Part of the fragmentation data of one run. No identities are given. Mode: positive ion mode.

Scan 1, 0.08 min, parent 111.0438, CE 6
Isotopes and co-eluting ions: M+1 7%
{111.0776, 5}, {111.0437, 100}, {110.0588, 1}, {110.0333, 1}

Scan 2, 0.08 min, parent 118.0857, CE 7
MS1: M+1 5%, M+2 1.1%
{118.0857, 100}, {102.0939, 4}

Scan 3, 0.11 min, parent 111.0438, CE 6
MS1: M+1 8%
{111.0806, 5}, {111.0436, 100}

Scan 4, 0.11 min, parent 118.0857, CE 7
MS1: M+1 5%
{118.0855, 100}, {117.0913, 1}

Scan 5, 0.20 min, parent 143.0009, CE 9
{143.0008, 80}, {127.0232, 52}, {126.0169, 43}, {125.0688, 71}, {125.0224, 58}, {118.0280, 13}, {113.0604, 48}, {101.9671, 28}, {100.9569, 100}, {100.0352, 90}

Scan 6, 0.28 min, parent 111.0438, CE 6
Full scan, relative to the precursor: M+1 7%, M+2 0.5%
{111.0798, 2}, {111.0436, 100}

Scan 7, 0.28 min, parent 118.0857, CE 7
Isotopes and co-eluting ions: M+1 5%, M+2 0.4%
{118.0856, 100}, {117.8575, 1}

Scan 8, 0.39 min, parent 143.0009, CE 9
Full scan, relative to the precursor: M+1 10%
{143.0008, 47}, {127.0224, 100}, {117.0650, 22}, {110.9617, 90}, {103.9531, 55}

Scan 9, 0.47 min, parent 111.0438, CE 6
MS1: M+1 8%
{111.0776, 3}, {111.0436, 100}, {110.0743, 1}

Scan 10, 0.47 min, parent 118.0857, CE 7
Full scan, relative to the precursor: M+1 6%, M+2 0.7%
{118.0855, 100}, {101.0164, 1}

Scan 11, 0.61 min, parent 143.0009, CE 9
{143.0010, 100}, {128.0589, 44}, {127.0515, 62}, {125.0931, 14}, {125.0579, 25}, {115.0616, 10}, {114.0884, 54}, {107.0833, 8}, {105.0675, 24}, {103.9567, 16}, {102.0305, 33}, {101.0339, 44}, {100.9585, 13}, {100.9329, 13}, {100.1083, 13}, {100.0351, 50}

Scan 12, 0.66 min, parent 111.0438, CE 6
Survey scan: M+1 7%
{111.0798, 2}, {111.0437, 100}, {110.9558, 1}, {110.0560, 1}

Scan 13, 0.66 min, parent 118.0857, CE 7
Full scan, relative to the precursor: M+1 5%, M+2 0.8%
{118.2325, 1}, {118.0856, 100}, {117.9952, 1}, {116.9933, 2}

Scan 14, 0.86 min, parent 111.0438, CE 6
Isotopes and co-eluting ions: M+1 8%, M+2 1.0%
{111.0781, 10}, {111.0437, 100}

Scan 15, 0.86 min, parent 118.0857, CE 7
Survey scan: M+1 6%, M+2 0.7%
{118.0857, 100}

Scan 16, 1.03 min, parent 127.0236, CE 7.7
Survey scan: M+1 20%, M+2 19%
{127.0229, 100}, {111.0261, 3}, {110.0077, 5}, {101.0222, 4}

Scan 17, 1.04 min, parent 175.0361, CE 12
{141.0500, 6}, {118.9916, 11}, {117.9924, 24}, {116.9944, 100}

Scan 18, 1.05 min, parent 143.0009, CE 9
{143.0002, 30}, {128.0222, 14}, {127.0233, 100}, {126.0154, 43}, {125.0204, 60}, {124.0368, 8}, {123.9920, 17}, {115.9638, 6}, {111.0145, 14}, {110.0215, 3}, {102.8914, 31}, {102.0227, 15}, {101.9757, 16}, {101.0375, 69}, {101.0219, 23}, {100.9324, 8}, {100.8942, 18}, {100.0352, 71}

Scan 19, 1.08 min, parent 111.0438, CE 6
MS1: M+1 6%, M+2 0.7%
{111.0788, 2}, {111.0441, 100}

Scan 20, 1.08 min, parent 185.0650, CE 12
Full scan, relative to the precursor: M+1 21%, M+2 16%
{129.0202, 5}, {128.0241, 22}, {127.0235, 100}

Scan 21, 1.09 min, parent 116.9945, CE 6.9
{116.9939, 100}, {101.2185, 5}, {101.0164, 16}

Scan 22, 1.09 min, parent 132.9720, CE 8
{132.9718, 45}, {116.9946, 100}, {116.0122, 3}, {115.0166, 15}, {115.0060, 12}, {114.0141, 13}, {107.0617, 14}, {103.0570, 18}

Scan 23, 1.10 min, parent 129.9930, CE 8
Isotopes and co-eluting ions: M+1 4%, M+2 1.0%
{129.9935, 69}, {113.9670, 100}, {112.9672, 63}, {111.9707, 70}, {111.9413, 20}, {101.0242, 22}

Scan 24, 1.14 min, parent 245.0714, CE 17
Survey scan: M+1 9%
{245.0719, 100}, {210.0697, 21}, {203.0487, 70}, {202.0675, 11}, {185.0407, 6}, {177.0238, 4}, {173.0429, 8}, {147.9965, 7}, {143.0300, 19}, {134.9992, 16}, {133.9911, 8}, {129.9925, 22}, {129.0190, 88}, {128.9858, 54}, {128.0252, 33}, {126.0522, 25}, {125.0298, 19}, {115.0912, 8}, {101.9933, 11}, {100.9888, 34}

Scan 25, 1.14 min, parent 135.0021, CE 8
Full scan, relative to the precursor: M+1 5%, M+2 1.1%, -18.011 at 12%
{135.0017, 100}, {118.9916, 4}, {116.9934, 10}

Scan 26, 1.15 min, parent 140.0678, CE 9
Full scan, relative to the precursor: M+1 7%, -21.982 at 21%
{140.0675, 100}, {121.0380, 5}, {107.0094, 1}, {100.8939, 1}, {100.0297, 2}

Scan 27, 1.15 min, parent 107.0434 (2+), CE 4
{110.0699, 81}, {109.0746, 100}

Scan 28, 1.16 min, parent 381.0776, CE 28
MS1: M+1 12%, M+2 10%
{363.2071, 38}, {321.2086, 35}, {315.0965, 18}, {291.0972, 31}, {264.9612, 31}, {263.0260, 24}, {247.0929, 26}, {230.9279, 18}, {225.0322, 29}, {219.0803, 86}, {208.9252, 27}, {204.0176, 47}, {200.0374, 63}, {196.9697, 37}, {196.9187, 24}, {195.9850, 31}, {187.0120, 25}, {184.0370, 21}, {176.9915, 48}, {176.0289, 21}, {175.0290, 17}, {173.0697, 21}, {150.9675, 38}, {138.9731, 33}, {137.0086, 21}, {136.0085, 40}, {135.0016, 97}, {133.0361, 29}, {133.0246, 100}, {132.9875, 44}, {129.1007, 29}, {128.9959, 69}, {120.0012, 27}, {114.8899, 18}, {112.9568, 42}, {112.8935, 50}

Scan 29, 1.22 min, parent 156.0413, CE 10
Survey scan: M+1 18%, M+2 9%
{111.0732, 4}, {110.0706, 100}

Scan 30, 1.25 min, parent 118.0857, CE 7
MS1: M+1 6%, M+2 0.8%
{118.0854, 100}, {101.0165, 1}

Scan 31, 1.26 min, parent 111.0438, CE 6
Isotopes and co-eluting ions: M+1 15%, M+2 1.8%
{111.0795, 8}, {111.0438, 100}, {110.0714, 4}

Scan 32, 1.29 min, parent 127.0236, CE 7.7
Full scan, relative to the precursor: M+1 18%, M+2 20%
{115.0016, 97}, {110.0590, 57}, {109.0382, 100}

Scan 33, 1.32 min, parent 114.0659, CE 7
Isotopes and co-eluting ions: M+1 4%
{114.1256, 1}, {114.0659, 100}

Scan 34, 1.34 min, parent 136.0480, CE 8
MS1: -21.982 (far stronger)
{136.0472, 100}, {122.0685, 3}, {121.0390, 53}, {120.0415, 12}, {119.0591, 3}, {119.0309, 61}, {116.9934, 11}, {109.0642, 22}, {107.0473, 4}

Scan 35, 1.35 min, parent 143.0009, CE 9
{143.0008, 12}, {127.9907, 43}, {127.0544, 58}, {127.0237, 93}, {126.0529, 36}, {125.0709, 61}, {118.0618, 32}, {117.0581, 100}, {115.0775, 19}, {115.0686, 79}, {114.9832, 11}, {114.0661, 8}, {112.0065, 34}, {100.9614, 7}, {100.0735, 10}

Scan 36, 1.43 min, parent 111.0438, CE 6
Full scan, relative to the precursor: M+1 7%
{111.0813, 2}, {111.0441, 100}, {110.0591, 2}

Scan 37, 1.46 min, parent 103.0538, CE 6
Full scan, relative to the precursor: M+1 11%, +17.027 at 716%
{103.0537, 100}, {103.0118, 2}, {102.0916, 6}, {102.0462, 3}

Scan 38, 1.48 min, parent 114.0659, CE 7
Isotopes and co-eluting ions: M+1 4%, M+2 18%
{114.0661, 100}, {113.8543, 1}

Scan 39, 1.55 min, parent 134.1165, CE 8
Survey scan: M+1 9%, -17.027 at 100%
{134.1169, 100}, {120.0387, 1}, {119.0325, 1}, {118.0656, 2}, {116.1053, 7}, {107.0473, 2}, {105.0360, 1}

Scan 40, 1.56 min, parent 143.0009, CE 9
{127.0512, 29}, {126.0873, 35}, {125.0687, 26}, {125.0220, 36}, {124.0387, 26}, {118.0661, 44}, {117.0686, 34}, {116.0602, 100}, {115.0523, 95}, {111.0403, 40}, {109.0642, 53}, {103.0515, 41}, {102.0725, 47}, {101.0693, 91}, {100.0770, 34}

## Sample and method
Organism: Homo sapiens
Mass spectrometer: Agilent 6550 QTOF
Method: RPLC positive mode
Material: follicular fluid
Clinical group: unexplained infertility
Sample: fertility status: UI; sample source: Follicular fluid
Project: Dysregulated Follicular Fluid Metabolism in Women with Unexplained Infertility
